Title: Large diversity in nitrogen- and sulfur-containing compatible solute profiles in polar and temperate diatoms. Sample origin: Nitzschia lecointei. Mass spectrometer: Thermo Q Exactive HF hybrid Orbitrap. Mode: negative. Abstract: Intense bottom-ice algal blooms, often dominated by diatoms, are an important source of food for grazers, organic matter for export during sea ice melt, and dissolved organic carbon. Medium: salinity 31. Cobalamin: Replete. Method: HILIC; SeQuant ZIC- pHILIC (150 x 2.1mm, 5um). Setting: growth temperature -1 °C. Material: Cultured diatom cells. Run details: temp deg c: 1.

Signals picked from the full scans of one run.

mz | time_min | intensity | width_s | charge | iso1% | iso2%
114.935 | 3.50 | 5.5e5 | 5 | - | - | -
171.102 | 3.50 | 1.4e5 | 18 | - | - | -
172.957 | 3.50 | 1.0e5 | 17 | - | - | -
283.637 | 3.50 | 8.9e4 | 15 | - | - | -
61.027 | 3.51 | 3.2e5 | 12 | - | - | -
134.894 | 3.51 | 1.1e5 | 13 | - | - | -
124.051 | 3.53 | 1.6e5 | 21 | - | - | -
325.185 | 3.53 | 1.5e5 | 18 | - | - | -
87.008 | 3.54 | 4.1e5 | 29 | - | - | -
88.039 | 3.54 | 1.1e5 | 28 | - | - | -
293.177 | 3.56 | 1.1e5 | 8 | - | - | -
148.952 | 3.56 | 7.5e4 | 5 | - | - | -
61.004 | 3.57 | 2.7e5 | 16 | - | - | -
61.004 | 3.59 | 3.4e5 | 38 | - | - | -
129.055 | 3.59 | 1.4e5 | 106 | - | - | -
89.023 | 3.59 | 1.4e5 | 12 | - | - | -
206.163 | 3.59 | 1.2e5 | 11 | - | - | -
80.011 | 3.59 | 1.1e5 | 7 | - | - | -
165.077 | 3.61 | 2.3e5 | 18 | - | - | -
227.443 | 3.62 | 1.9e5 | 13 | - | - | -
122.024 | 3.64 | 2.4e5 | 39 | - | - | -
146.024 | 3.64 | 9.1e4 | 18 | - | - | -
114.935 | 3.65 | 5.6e5 | 8 | - | - | -
167.057 | 3.65 | 1.3e5 | 8 | - | - | -
108.056 | 3.65 | 1.3e5 | 9 | - | - | -
60.869 | 3.67 | 5.2e5 | 10 | - | - | -
96.008 | 3.68 | 1.2e5 | 4 | - | - | -
61.017 | 3.70 | 3.3e5 | 6 | - | - | -
61.005 | 3.70 | 2.5e5 | 21 | - | - | -
61.010 | 3.70 | 1.6e5 | 31 | - | - | -
126.904 | 3.70 | 1.4e5 | 21 | - | - | -
101.023 | 3.70 | 1.1e5 | 13 | - | - | -
60.869 | 3.71 | 4.3e5 | 9 | - | - | -
100.039 | 3.71 | 9.2e4 | 8 | - | - | -
61.036 | 3.73 | 2.9e5 | 17 | - | - | -
61.027 | 3.78 | 2.7e5 | 17 | - | - | -
62.991 | 3.79 | 2.2e5 | 20 | - | - | -
118.040 | 3.79 | 1.2e5 | 6 | - | - | -
194.905 | 3.81 | 1.5e5 | 19 | - | - | -
273.076 | 3.82 | 1.9e5 | 27 | - | - | -
60.973 | 3.82 | 1.5e5 | 16 | - | - | -
124.983 | 3.82 | 1.2e5 | 10 | - | - | -
62.984 | 3.84 | 6.8e5 | 17 | - | - | -
114.935 | 3.84 | 5.4e5 | 10 | - | - | -
115.920 | 3.84 | 2.7e5 | 12 | - | - | -
231.943 | 3.84 | 2.1e5 | 29 | - | - | -
227.201 | 3.84 | 1.6e5 | 49 | - | - | -
325.185 | 3.84 | 1.1e5 | 12 | - | - | -
84.008 | 3.85 | 1.2e5 | 5 | - | - | -
114.935 | 3.88 | 4.6e5 | 4 | - | - | -
168.059 | 3.88 | 2.0e5 | 17 | - | - | -
171.102 | 3.88 | 1.4e5 | 7 | - | - | -
61.017 | 3.90 | 3.8e5 | 11 | - | - | -
214.080 | 3.90 | 2.3e5 | 36 | - | - | -
115.039 | 3.90 | 1.7e5 | 43 | - | - | -
61.998 | 3.90 | 1.4e5 | 7 | - | - | -
250.892 | 3.93 | 3.4e5 | 21 | - | - | -
316.921 | 3.93 | 1.4e5 | 26 | - | - | -
71.013 | 3.94 | 3.4e5 | 59 | - | - | -
150.066 | 3.94 | 1.7e5 | 10 | - | - | -
154.086 | 3.94 | 1.5e5 | 68 | - | - | -
225.926 | 3.96 | 1.4e5 | 15 | - | - | -
130.040 | 3.98 | 4.4e5 | 6 | - | - | -
105.045 | 3.98 | 4.2e5 | 6 | - | - | -
171.067 | 3.98 | 3.3e5 | 4 | - | - | -
121.051 | 3.98 | 3.1e5 | 8 | - | - | -
249.055 | 3.98 | 2.4e5 | 29 | - | - | -
227.440 | 3.98 | 2.2e5 | 37 | - | - | -
118.040 | 3.98 | 1.8e5 | 12 | - | - | -
134.894 | 3.98 | 1.1e5 | 7 | - | - | -
206.163 | 3.98 | 8.6e4 | 6 | - | - | -
65.997 | 3.99 | 2.0e5 | 10 | - | - | -
114.935 | 4.02 | 5.3e5 | 9 | - | - | -
194.076 | 4.05 | 2.1e5 | 23 | - | - | -
61.027 | 4.07 | 2.8e5 | 19 | - | - | -
214.081 | 4.07 | 2.5e5 | 9 | - | - | -
128.034 | 4.07 | 1.4e5 | 6 | - | - | -
114.019 | 4.08 | 9.7e4 | 16 | - | - | -
159.067 | 4.11 | 1.0e5 | 6 | - | - | -
61.017 | 4.13 | 5.5e5 | 8 | - | - | -
61.115 | 4.13 | 4.3e5 | 28 | - | - | -
227.437 | 4.13 | 1.8e5 | 20 | - | - | -
163.062 | 4.15 | 2.8e5 | 17 | - | - | -
114.935 | 4.16 | 5.1e5 | 8 | - | - | -
61.002 | 4.18 | 4.2e5 | 7 | - | - | -
180.090 | 4.18 | 2.9e5 | 28 | - | - | -
61.027 | 4.19 | 2.6e5 | 18 | - | - | -
61.011 | 4.19 | 1.5e5 | 12 | - | - | -
336.327 | 4.19 | 1.2e5 | 9 | - | - | -
209.094 | 4.19 | 1.0e5 | 18 | - | - | -
135.097 | 4.21 | 1.6e5 | 35 | - | - | -
180.094 | 4.22 | 5.1e5 | 19 | - | - | -
91.029 | 4.22 | 4.8e5 | 6 | - | - | -
136.051 | 4.22 | 2.3e5 | 12 | - | - | -
178.080 | 4.22 | 2.3e5 | 18 | - | - | -
134.035 | 4.22 | 2.0e5 | 19 | - | - | -
100.984 | 4.22 | 1.3e5 | 30 | - | - | -
96.008 | 4.22 | 1.0e5 | 15 | - | - | -
82.040 | 4.24 | 6.9e5 | 6 | - | - | -
65.013 | 4.24 | 3.9e5 | 9 | - | - | -
73.028 | 4.24 | 3.3e5 | 32 | - | - | -
124.051 | 4.24 | 1.6e5 | 10 | - | - | -
157.051 | 4.24 | 1.6e5 | 7 | - | - | -
148.051 | 4.24 | 1.5e5 | 21 | - | - | -
186.078 | 4.24 | 1.5e5 | 14 | - | - | -
121.040 | 4.24 | 1.3e5 | 8 | - | - | -
60.957 | 4.25 | 3.0e5 | 15 | - | - | -
283.637 | 4.27 | 1.1e5 | 24 | - | - | -
111.019 | 4.28 | 1.6e5 | 32 | - | - | -
206.163 | 4.28 | 9.8e4 | 19 | - | - | -
112.998 | 4.30 | 1.6e5 | 65 | - | - | -
110.035 | 4.33 | 2.0e5 | 22 | - | - | -
96.056 | 4.33 | 1.6e5 | 7 | - | - | -
97.040 | 4.33 | 1.0e5 | 8 | - | - | -
61.005 | 4.35 | 2.1e5 | 18 | - | - | -
114.935 | 4.36 | 6.0e5 | 10 | - | - | -
61.115 | 4.36 | 4.1e5 | 11 | - | - | -
141.000 | 4.36 | 1.9e5 | 58 | - | - | -
61.998 | 4.38 | 1.9e5 | 12 | - | - | -
84.008 | 4.39 | 1.8e5 | 29 | - | - | -
60.974 | 4.39 | 1.4e5 | 8 | - | - | -
60.957 | 4.42 | 3.2e5 | 31 | - | - | -
164.035 | 4.45 | 1.5e5 | 17 | - | - | -
61.027 | 4.47 | 2.8e5 | 21 | - | - | -
61.036 | 4.47 | 2.7e5 | 18 | - | - | -
214.080 | 4.49 | 2.3e5 | 19 | - | - | -
87.008 | 4.49 | 9.7e4 | 9 | - | - | -
282.029 | 4.50 | 2.3e5 | 29 | - | - | -
213.074 | 4.52 | 2.4e5 | 4 | - | - | -
123.055 | 4.53 | 2.8e5 | 8 | - | - | -
132.056 | 4.55 | 5.9e5 | 6 | - | - | -
82.029 | 4.55 | 3.8e5 | 10 | - | - | -
81.045 | 4.55 | 3.6e5 | 6 | - | - | -
134.035 | 4.55 | 3.0e5 | 9 | - | - | -
150.066 | 4.55 | 2.8e5 | 6 | - | - | -
111.055 | 4.55 | 2.6e5 | 12 | - | - | -
92.024 | 4.56 | 6.5e5 | 6 | - | - | -
120.056 | 4.56 | 4.9e5 | 5 | - | - | -
68.013 | 4.56 | 4.5e5 | 7 | - | - | -
121.051 | 4.56 | 3.8e5 | 6 | - | - | -
145.051 | 4.56 | 3.8e5 | 13 | - | - | -
130.040 | 4.56 | 3.7e5 | 8 | - | - | -
136.051 | 4.56 | 3.6e5 | 7 | - | - | -
105.045 | 4.56 | 3.6e5 | 7 | - | - | -
148.051 | 4.56 | 3.2e5 | 8 | - | - | -
163.062 | 4.56 | 2.8e5 | 8 | - | - | -
133.051 | 4.56 | 2.7e5 | 10 | - | - | -
159.067 | 4.56 | 2.6e5 | 5 | - | - | -
95.024 | 4.56 | 2.4e5 | 9 | - | - | -
99.019 | 4.56 | 2.4e5 | 12 | - | - | -
138.066 | 4.56 | 2.2e5 | 8 | - | - | -
107.024 | 4.56 | 2.1e5 | 11 | - | - | -
96.008 | 4.56 | 1.7e5 | 9 | - | - | -
125.035 | 4.56 | 1.3e5 | 10 | - | - | -
239.140 | 4.56 | 1.1e5 | 11 | - | - | -
154.086 | 4.58 | 1.8e5 | 27 | - | - | -
128.034 | 4.58 | 1.6e5 | 49 | - | - | -
61.010 | 4.59 | 1.5e5 | 5 | - | - | -
167.057 | 4.59 | 1.2e5 | 34 | - | - | -
293.176 | 4.59 | 1.1e5 | 7 | - | - | -
214.081 | 4.61 | 2.5e5 | 20 | - | - | -
95.983 | 4.61 | 9.6e4 | 7 | - | - | -
60.869 | 4.62 | 4.7e5 | 19 | - | - | -
172.957 | 4.62 | 2.1e5 | 22 | - | - | -
146.024 | 4.62 | 1.1e5 | 18 | - | - | -
61.115 | 4.64 | 4.7e5 | 19 | - | - | -
311.169 | 4.64 | 2.0e5 | 143 | - | - | -
61.998 | 4.66 | 2.0e5 | 9 | - | - | -
283.637 | 4.67 | 1.2e5 | 36 | - | - | -
137.940 | 4.67 | 1.1e5 | 32 | - | - | -
72.992 | 4.67 | 8.7e4 | 9 | - | - | -
132.056 | 4.70 | 6.5e5 | 6 | - | - | -
118.040 | 4.70 | 2.7e5 | 7 | - | - | -
159.067 | 4.70 | 2.4e5 | 7 | - | - | -
96.008 | 4.70 | 1.6e5 | 21 | - | - | -
171.067 | 4.70 | 1.4e5 | 16 | - | - | -
199.170 | 4.72 | 2.2e5 | 6 | - | - | -
61.010 | 4.72 | 1.7e5 | 11 | - | - | -
227.201 | 4.73 | 1.7e5 | 26 | - | - | -
194.905 | 4.75 | 3.1e5 | 6 | - | - | -
61.027 | 4.75 | 2.8e5 | 40 | - | - | -
325.185 | 4.75 | 2.0e5 | 5 | - | - | -
165.019 | 4.76 | 1.7e5 | 69 | - | - | -
101.023 | 4.76 | 1.1e5 | 4 | - | - | -
114.935 | 4.79 | 5.6e5 | 4 | - | - | -
101.060 | 4.79 | 1.5e5 | 39 | - | - | -
215.092 | 4.79 | 1.2e5 | 6 | - | - | -
121.028 | 4.81 | 1.7e5 | 13 | - | - | -
150.066 | 4.83 | 1.6e5 | 12 | - | - | -
147.067 | 4.83 | 1.1e5 | 6 | - | - | -
146.024 | 4.84 | 1.2e5 | 17 | - | - | -
60.974 | 4.87 | 1.6e5 | 19 | - | - | -
61.016 | 4.93 | 6.5e5 | 7 | - | - | -
93.000 | 4.93 | 4.5e5 | 19 | - | - | -
61.036 | 4.93 | 2.4e5 | 15 | - | - | -
114.935 | 4.95 | 5.3e5 | 15 | - | - | -
82.040 | 4.97 | 6.9e5 | 6 | - | - | -
61.017 | 4.97 | 6.2e5 | 11 | - | - | -
65.013 | 4.97 | 5.6e5 | 4 | - | - | -
145.051 | 4.97 | 4.2e5 | 5 | - | - | -
